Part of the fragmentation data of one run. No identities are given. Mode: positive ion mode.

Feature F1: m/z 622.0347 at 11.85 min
[245.9393] 5;
[338.8580] 6;
[475.9900] 9;
[477.9828] 9;
[496.0910] 19;
[512.7434] 5;
[535.2994] 8;
[558.0353] 5;
[582.9667] 5;
[622.0268] 100

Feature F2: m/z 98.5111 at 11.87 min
[87.0028] 100;
[88.0052] 61;
[96.0059] 45

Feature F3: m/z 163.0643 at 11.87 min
[74.9494] 8;
[77.0382] 10;
[105.0324] 100;
[105.1118] 9;
[118.9422] 8;
[139.9819] 24;
[140.0645] 7

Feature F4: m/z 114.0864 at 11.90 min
[88.9503] 6;
[90.9469] 100;
[94.0649] 5;
[100.0713] 7;
[108.9569] 31;
[109.9581] 7;
[114.0893] 23

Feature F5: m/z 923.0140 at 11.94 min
[229.9200] 11;
[245.9336] 10;
[247.9326] 11;
[250.9117] 10;
[321.9276] 21;
[545.9588] 9;
[565.9647] 26;
[677.9752] 45;
[789.9934] 74;
[923.0112] 100

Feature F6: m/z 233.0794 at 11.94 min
[94.0734] 6;
[109.9659] 6;
[141.9559] 6;
[178.9552] 6;
[200.9179] 8;
[211.9377] 23;
[217.1197] 9;
[218.0764] 6;
[228.0293] 7;
[233.0756] 100

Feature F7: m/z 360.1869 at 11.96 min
[105.0305] 13;
[163.0740] 100;
[164.0804] 14;
[289.9675] 3;
[357.8296] 4

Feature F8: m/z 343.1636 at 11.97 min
[105.0314] 22;
[163.0763] 100;
[164.0745] 12;
[165.0771] 3;
[242.8848] 4;
[280.9147] 4;
[315.3577] 3;
[322.8799] 3;
[327.1956] 3;
[341.2044] 3

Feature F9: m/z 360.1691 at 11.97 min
[105.0322] 17;
[163.0739] 100;
[164.0788] 10;
[314.8677] 5

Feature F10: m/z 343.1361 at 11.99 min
[83.0868] 5;
[105.0318] 27;
[163.0745] 100;
[164.0755] 20;
[223.0660] 4;
[232.9307] 5;
[260.9341] 6;
[283.0287] 5;
[294.9945] 4;
[341.2406] 5

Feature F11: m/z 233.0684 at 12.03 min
[158.0635] 45;
[181.0325] 38;
[184.0243] 30;
[188.9223] 45;
[209.0369] 46;
[209.0630] 100;
[211.9404] 41;
[215.0244] 91;
[217.0910] 33;
[218.0652] 59

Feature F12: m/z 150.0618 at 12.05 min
[77.0347] 11;
[97.9940] 11;
[105.0305] 82;
[106.0358] 36;
[127.9702] 11;
[131.9211] 7;
[132.0057] 10;
[150.0624] 100

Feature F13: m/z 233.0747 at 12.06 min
[101.0572] 27;
[129.0553] 31;
[176.9389] 29;
[193.9304] 62;
[198.1208] 32;
[209.9526] 33;
[211.9479] 30;
[215.0247] 43;
[217.1070] 100;
[218.0675] 35

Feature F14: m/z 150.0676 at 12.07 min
[77.0355] 6;
[89.0555] 7;
[89.9313] 9;
[91.0196] 10;
[93.0707] 5;
[95.0474] 6;
[105.0310] 100;
[110.0105] 6;
[115.9997] 7;
[131.9959] 12

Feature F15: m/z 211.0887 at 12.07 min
[97.9903] 10;
[105.0321] 78;
[149.0591] 100;
[149.9880] 8;
[150.0604] 15;
[182.9155] 8;
[194.8696] 9;
[195.1211] 9;
[197.0122] 14;
[204.9653] 9

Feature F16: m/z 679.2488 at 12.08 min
[105.0323] 5;
[138.0500] 6;
[191.1148] 6;
[337.1077] 49;
[365.1324] 100;
[366.1479] 15;
[367.1423] 6;
[397.8824] 5;
[588.7069] 6;
[627.3734] 6

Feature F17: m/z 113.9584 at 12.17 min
[90.0025] 5;
[90.9461] 76;
[91.9376] 3;
[97.0636] 3;
[100.9479] 6;
[108.9571] 14;
[109.0093] 6;
[111.0195] 8;
[113.9616] 100

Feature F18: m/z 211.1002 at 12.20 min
[105.0321] 71;
[124.0875] 6;
[133.1020] 6;
[149.0285] 6;
[149.0588] 100;
[150.0644] 24;
[151.1108] 9;
[152.9005] 11;
[168.9745] 13;
[195.1225] 11

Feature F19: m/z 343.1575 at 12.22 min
[105.0313] 24;
[106.0357] 8;
[163.0745] 100;
[164.0777] 12;
[237.2279] 3;
[279.9701] 3

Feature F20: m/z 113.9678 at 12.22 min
[84.0761] 7;
[86.0946] 7;
[90.9466] 100;
[100.9422] 21;
[108.9570] 16

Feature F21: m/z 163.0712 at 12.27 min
[84.9607] 6;
[105.0117] 9;
[105.0319] 83;
[116.9650] 5;
[118.9743] 5;
[125.0046] 7;
[139.9403] 5;
[144.9961] 6;
[163.0736] 100

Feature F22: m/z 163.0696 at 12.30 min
[84.9498] 24;
[102.9700] 28;
[104.0721] 24;
[105.0320] 100;
[145.0835] 46

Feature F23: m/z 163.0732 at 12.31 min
[97.9859] 8;
[99.0422] 6;
[105.0314] 52;
[110.9763] 6;
[118.9754] 8;
[139.9774] 5;
[150.1598] 5;
[163.0745] 100

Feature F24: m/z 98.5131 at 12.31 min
[87.0027] 100;
[87.0518] 25;
[90.9470] 48;
[96.0075] 81

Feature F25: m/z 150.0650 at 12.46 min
[89.0592] 11;
[105.0315] 100

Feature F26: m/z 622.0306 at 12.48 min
[105.0322] 9;
[272.8830] 11;
[337.1072] 13;
[465.9470] 11;
[475.9919] 14;
[530.0671] 10;
[540.0003] 14;
[558.0124] 9;
[587.0260] 12;
[622.0354] 100

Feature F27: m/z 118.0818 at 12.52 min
[76.9325] 9;
[89.9373] 6;
[116.0686] 9;
[118.0844] 100

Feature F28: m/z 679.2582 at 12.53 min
[240.0060] 5;
[337.1032] 32;
[338.1081] 14;
[365.1361] 100;
[366.1380] 26;
[367.1434] 7;
[416.7991] 6;
[593.8301] 5;
[658.4986] 6;
[665.4643] 5

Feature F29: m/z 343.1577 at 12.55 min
[105.0309] 25;
[106.0353] 6;
[130.0508] 3;
[150.0634] 4;
[163.0489] 6;
[163.0762] 100;
[164.0763] 12;
[223.1450] 3;
[246.9736] 3;
[300.9589] 3

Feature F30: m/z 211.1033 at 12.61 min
[105.0092] 6;
[105.0334] 16;
[124.0751] 7;
[149.0576] 100;
[150.0617] 9;
[167.0780] 6;
[183.9059] 7;
[195.1820] 10;
[203.0543] 10;
[206.9556] 9

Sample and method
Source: Homo sapiens
Instrument: maXis
Material: feces
Title: Danone fermentation study
